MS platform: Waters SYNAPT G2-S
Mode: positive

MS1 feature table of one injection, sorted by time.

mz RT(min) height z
181.985 0.39 1.2e2 -
140.995 0.39 1.0e2 -
216.872 0.39 1.0e2 -
219.898 0.40 3.2e2 -
161.096 0.40 2.0e2 -
624.639 0.40 1.9e2 -
353.833 0.40 1.3e2 -
245.891 0.40 1.0e2 -
241.883 0.42 5.6e2 -
201.886 0.42 3.7e2 -
295.837 0.42 3.2e2 -
222.959 0.42 2.5e2 -
254.891 0.42 1.8e2 -
232.943 0.42 1.1e2 -
214.894 0.47 2.2e2 -
114.958 0.47 1.6e2 -
115.978 0.47 1.1e2 -
190.932 0.48 3.9e2 -
247.885 0.48 3.2e2 -
392.813 0.48 3.0e2 -
109.969 0.48 2.3e2 -
201.865 0.48 2.2e2 -
197.900 0.50 1.9e2 -
208.911 0.50 1.7e2 -
127.956 0.50 1.5e2 -
341.840 0.50 1.5e2 -
112.956 0.51 6.0e2 -
268.913 0.51 2.8e2 -
179.916 0.51 1.7e2 -
214.914 0.53 3.8e2 -
192.941 0.53 3.3e2 -
234.933 0.53 2.7e2 -
244.866 0.53 1.3e2 -
101.964 0.55 2.2e2 -
117.934 0.55 2.0e2 -
96.971 0.55 1.9e2 -
219.896 0.55 1.8e2 -
249.884 0.56 2.4e2 -
261.901 0.56 1.8e2 -
251.909 0.56 1.2e2 -
327.863 0.58 1.7e2 -
154.975 0.58 1.3e2 -
296.841 0.58 1.3e2 -
278.832 0.58 1.1e2 -
152.056 0.60 2.7e2 -
347.812 0.60 2.4e2 -
219.934 0.60 1.8e2 -
181.930 0.62 3.5e2 -
141.003 0.62 3.2e2 -
133.927 0.62 2.3e2 -
142.960 0.64 3.7e2 -
138.975 0.64 1.6e2 -
275.885 0.64 1.6e2 -
143.962 0.64 1.1e2 -
309.937 0.64 1.0e2 -
183.975 0.64 1.0e2 -
192.946 0.68 4.4e2 -
190.934 0.68 3.5e2 -
236.938 0.68 2.1e2 -
143.959 0.68 2.0e2 -
269.916 0.68 1.7e2 -
624.122 0.68 1.5e2 -
135.992 0.68 1.5e2 -
141.935 0.69 1.9e2 -
138.962 0.69 1.3e2 -
201.888 0.71 3.2e2 -
277.880 0.71 2.3e2 -
412.763 0.71 1.5e2 -
140.993 0.71 1.4e2 -
218.868 0.72 3.6e2 -
192.949 0.72 3.4e2 -
223.906 0.72 2.0e2 -
210.932 0.74 3.2e2 -
165.911 0.74 3.2e2 -
183.923 0.74 2.7e2 -
98.984 0.74 2.4e2 -
290.856 0.74 1.6e2 -
236.855 0.74 1.2e2 -
154.989 0.74 1.1e2 -
156.890 0.75 1.2e2 -
176.983 0.75 1.1e2 -
247.891 0.76 2.3e2 -
189.936 0.78 3.2e2 -
184.885 0.78 2.9e2 -
194.115 0.79 3.0e2 -
140.998 0.79 2.3e2 -
408.788 0.79 1.8e2 -
179.915 0.79 1.7e2 -
224.946 0.79 1.6e2 -
96.973 0.79 7.2e1 -
193.907 0.82 3.2e2 -
125.986 0.82 3.0e2 -
189.933 0.82 2.6e2 -
624.133 0.82 2.1e2 -
329.884 0.82 1.8e2 -
140.964 0.82 1.5e2 -
101.939 0.82 1.2e2 -
318.791 0.83 3.6e2 -
280.096 0.83 2.7e2 -
347.815 0.84 3.6e2 -
616.650 0.84 1.8e2 -
222.955 0.84 1.4e2 -
195.913 0.88 4.9e2 -
298.834 0.88 2.6e2 -
275.877 0.88 2.3e2 -
114.963 0.88 2.2e2 -
260.938 0.88 9.1e1 -
151.922 0.90 3.3e2 -
210.933 0.90 3.1e2 -
194.932 0.90 3.0e2 -
218.926 0.90 2.4e2 -
392.821 0.90 1.6e2 -
261.905 0.90 1.4e2 -
55.934 0.90 1.1e2 -
218.929 0.91 2.1e2 -
138.971 0.91 1.9e2 -
293.853 0.91 1.8e2 -
219.934 0.91 1.0e2 -
138.966 0.93 3.1e2 -
172.975 0.93 2.4e2 -
166.957 0.93 1.9e2 -
115.979 0.93 1.9e2 -
250.881 0.93 1.6e2 -
111.985 0.93 1.5e2 -
253.833 0.93 1.4e2 -
111.968 0.94 5.7e2 -
249.870 0.94 1.6e2 -
89.939 0.94 1.6e2 -
333.835 0.96 1.8e2 -
127.980 0.97 6.6e2 -
110.009 0.97 4.7e2 -
175.921 0.97 3.6e2 -
114.947 0.97 2.8e2 -
186.899 0.97 2.5e2 -
165.911 0.97 2.4e2 -
86.953 0.97 2.1e2 -
145.035 0.97 1.9e2 -
161.979 0.97 1.7e2 -
624.135 0.97 1.3e2 -
209.931 0.97 1.2e2 -
191.915 0.97 1.2e2 -
157.170 0.99 5.6e2 -
98.970 0.99 3.9e2 -
101.964 0.99 2.1e2 -
240.888 0.99 1.2e2 -
138.989 0.99 1.1e2 -
243.883 0.99 1.1e2 -
198.940 1.01 3.5e2 -
96.971 1.01 3.2e2 -
140.143 1.01 2.9e2 -
282.860 1.01 2.6e2 -
331.842 1.01 2.4e2 1
245.866 1.01 1.6e2 -
156.889 1.01 1.5e2 -
220.933 1.01 1.4e2 -
239.929 1.01 8.6e1 -
214.916 1.02 1.1e3 -
298.829 1.02 2.2e2 -
376.818 1.02 2.0e2 -
90.977 1.02 1.9e2 -
233.911 1.02 1.8e2 -
258.885 1.04 7.0e2 -
347.819 1.04 4.2e2 -
208.911 1.04 2.7e2 -
295.836 1.04 2.4e2 -
277.857 1.04 8.5e1 -
218.867 1.04 3.9e2 -
217.861 1.04 3.0e2 -
302.819 1.04 2.7e2 -
183.111 1.04 2.4e2 -
261.909 1.04 2.4e2 -
212.918 1.04 1.6e2 -
142.959 1.04 1.5e2 -
236.855 1.04 1.3e2 -
206.914 1.04 1.2e2 -
246.861 1.05 1.5e3 -
241.881 1.05 3.2e2 -
363.788 1.05 3.1e2 -
248.862 1.05 3.0e2 -
330.848 1.05 1.8e2 -
172.861 1.05 1.6e2 -
234.929 1.05 1.4e2 -
247.861 1.05 9.2e1 -
275.890 1.09 3.1e2 -
272.876 1.09 1.6e2 -
408.782 1.09 1.3e2 -
597.673 1.09 1.1e2 -
307.860 1.11 2.4e2 -
192.945 1.11 2.2e2 -
200.144 1.11 1.8e2 -
262.861 1.11 1.4e2 -
190.934 1.12 3.5e2 -
280.094 1.12 3.2e2 -
280.874 1.12 2.8e2 -
177.126 1.12 2.6e2 -
135.993 1.12 1.3e2 -
105.033 1.14 1.5e2 -
259.895 1.14 1.2e2 -
98.983 1.15 2.4e2 -
199.179 1.15 2.0e2 -
